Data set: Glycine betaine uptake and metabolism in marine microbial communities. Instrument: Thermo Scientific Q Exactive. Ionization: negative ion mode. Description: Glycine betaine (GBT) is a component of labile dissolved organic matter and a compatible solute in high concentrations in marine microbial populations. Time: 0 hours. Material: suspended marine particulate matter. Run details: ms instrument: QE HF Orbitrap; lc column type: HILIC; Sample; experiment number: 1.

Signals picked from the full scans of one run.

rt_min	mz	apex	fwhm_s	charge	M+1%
15.35	119.0240	1.3e5	13	-	-
15.35	140.0454	1.3e5	10	-	-
15.35	94.0285	1.3e5	7	-	-
15.35	183.0670	1.3e5	6	-	-
15.35	110.0429	1.3e5	16	-	-
15.38	158.9925	1.4e5	9	-	-
15.39	60.8695	6.2e5	31	-	-
15.39	101.0232	1.8e5	13	-	-
15.39	253.9024	1.3e5	6	-	-
15.41	171.1382	1.7e5	45	-	-
15.41	137.9395	9.4e4	11	-	-
15.42	61.0166	6.6e5	15	-	-
15.42	160.0507	1.7e5	36	-	-
15.42	107.0370	1.4e5	17	-	-
15.44	117.9276	1.3e5	15	-	-
15.46	89.0232	1.4e5	34	-	-
15.49	339.9044	4.7e5	4	-	-
15.49	249.9702	2.7e5	27	-	-
15.49	105.9347	1.9e5	69	-	-
15.49	129.0910	1.6e5	39	-	-
15.53	80.0105	1.8e5	54	-	-
15.55	61.0367	1.7e5	11	-	-
15.55	138.0186	1.6e5	28	-	-
15.57	68.0129	6.8e5	6	-	-
15.57	72.0079	2.2e5	141	-	-
15.57	214.9332	1.7e5	37	-	-
15.57	227.8885	1.5e5	5	-	-
15.57	101.0232	1.2e5	5	-	-
15.58	61.0024	5.9e5	14	-	-
15.58	141.0003	9.1e4	10	-	-
15.60	123.9009	1.7e5	24	-	-
15.61	134.9809	1.0e5	8	-	-
15.64	60.9785	2.8e5	18	-	-
15.64	198.0780	2.5e5	32	-	-
15.64	190.9741	1.0e5	8	-	-
15.66	61.0171	6.0e5	6	-	-
15.66	123.0189	9.3e4	8	-	-
15.69	61.0165	7.5e5	8	-	-
15.71	61.0267	3.0e5	23	-	-
15.71	216.0886	1.8e5	22	-	-
15.71	206.9520	1.7e5	27	-	-
15.71	157.0114	1.5e5	15	-	-
15.71	262.9072	1.3e5	6	-	-
15.71	185.0824	1.2e5	25	-	-
15.71	210.0781	1.1e5	11	-	-
15.71	164.0821	9.0e4	7	-	-
15.72	66.0085	5.9e5	7	-	-
15.72	165.0185	4.4e5	12	-	-
15.72	140.9645	3.3e5	174	-	-
15.72	92.0494	1.6e5	21	-	-
15.75	118.0399	5.5e5	12	-	-
15.75	61.0270	3.0e5	15	-	-
15.75	116.9333	8.9e4	9	-	-
15.77	131.0353	5.6e5	10	-	-
15.77	105.0446	5.5e5	13	-	-
15.77	172.0622	2.2e5	11	-	-
15.77	201.0775	1.1e5	8	-	-
15.79	136.0505	7.3e5	10	-	-
15.79	134.0350	5.6e5	10	-	-
15.79	147.0666	4.4e5	13	-	-
15.79	93.0082	3.3e5	12	-	-
15.79	114.0185	2.7e5	9	-	-
15.79	100.0392	2.4e5	15	-	-
15.79	137.0346	2.2e5	11	-	-
15.79	202.0729	2.1e5	19	-	-
15.79	96.0079	1.9e5	8	-	-
15.79	108.0384	1.6e5	7	-	-
15.79	116.0243	1.5e5	11	-	-
15.79	60.9736	1.4e5	9	-	-
15.79	228.0887	1.3e5	11	-	-
15.79	213.0890	1.1e5	5	-	-
15.80	60.8695	4.7e5	7	-	-
15.82	135.0553	1.3e5	12	-	-
15.83	265.9102	1.4e5	19	-	-
15.85	227.8890	1.7e5	10	-	-
15.88	166.0534	1.3e5	33	-	-
15.91	69.0081	1.7e5	9	-	-
15.91	134.9808	8.1e4	12	-	-
15.93	105.9347	1.4e5	12	-	-
15.93	128.0341	7.9e4	10	-	-
15.96	199.1694	7.9e4	7	-	-
15.97	122.0348	5.7e5	5	-	-
15.97	60.8695	5.2e5	4	-	-
15.97	60.9567	3.2e5	33	-	-
15.97	65.9972	2.9e5	6	-	-
15.97	137.0346	2.3e5	11	-	-
15.97	146.0713	2.0e5	31	-	-
15.97	96.0555	1.4e5	19	-	-
15.99	82.0286	5.2e5	6	-	-
15.99	111.0188	2.2e5	11	-	-
15.99	100.0392	1.2e5	19	-	-
15.99	85.0283	9.5e4	11	-	-
15.99	110.0429	9.4e4	6	-	-
16.00	61.0358	3.6e5	25	-	-
16.00	265.9103	1.7e5	31	-	-
16.00	93.0082	1.4e5	10	-	-
16.02	138.0187	9.5e4	8	-	-
16.04	61.0168	8.8e5	5	-	-
16.05	60.8695	8.2e5	16	-	-
16.05	61.0041	2.6e5	20	-	-
